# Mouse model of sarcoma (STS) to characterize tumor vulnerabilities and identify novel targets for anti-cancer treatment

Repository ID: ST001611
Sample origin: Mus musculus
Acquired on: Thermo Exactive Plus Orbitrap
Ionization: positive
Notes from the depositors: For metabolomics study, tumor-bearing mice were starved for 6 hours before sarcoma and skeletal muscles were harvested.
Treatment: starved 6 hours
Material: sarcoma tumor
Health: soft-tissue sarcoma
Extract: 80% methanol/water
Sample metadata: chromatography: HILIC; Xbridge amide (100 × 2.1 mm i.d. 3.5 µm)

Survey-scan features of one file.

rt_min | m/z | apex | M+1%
2.05 | 625.587 | 4.5e4 | -
2.05 | 380.352 | 4.2e4 | -
2.05 | 207.062 | 4.1e4 | -
2.05 | 142.123 | 3.5e4 | -
2.05 | 211.997 | 3.2e4 | -
2.07 | 441.788 | 4.0e5 | 43
2.07 | 270.280 | 3.3e5 | 23
2.07 | 357.300 | 2.1e5 | -
2.07 | 296.295 | 1.5e5 | -
2.07 | 528.338 | 1.3e5 | 39
2.07 | 265.253 | 1.1e5 | -
2.07 | 331.285 | 8.8e4 | -
2.07 | 240.072 | 8.2e4 | -
2.07 | 649.586 | 7.0e4 | -
2.07 | 116.071 | 6.2e4 | -
2.07 | 245.132 | 5.6e4 | -
2.07 | 264.672 | 5.6e4 | -
2.07 | 347.278 | 5.5e4 | -
2.07 | 498.805 | 4.8e4 | -
2.07 | 218.096 | 4.3e4 | -
2.07 | 554.176 | 3.9e4 | -
2.07 | 296.144 | 3.8e4 | -
2.07 | 352.311 | 3.7e4 | -
2.07 | 182.030 | 3.6e4 | -
2.09 | 132.102 | 9.0e4 | -
2.09 | 122.060 | 3.6e4 | -
2.09 | 283.213 | 3.5e4 | -
2.09 | 196.097 | 3.3e4 | -
2.11 | 627.604 | 3.9e5 | 40
2.11 | 215.139 | 1.1e5 | -
2.11 | 294.862 | 5.8e4 | -
2.11 | 334.310 | 5.4e4 | -
2.11 | 224.077 | 3.9e4 | -
2.11 | 134.064 | 3.6e4 | -
2.11 | 133.086 | 3.5e4 | -
2.11 | 142.087 | 3.2e4 | -
2.11 | 222.149 | 2.6e4 | -
2.13 | 117.102 | 3.3e5 | -
2.13 | 195.123 | 2.4e5 | -
2.13 | 159.113 | 1.7e5 | -
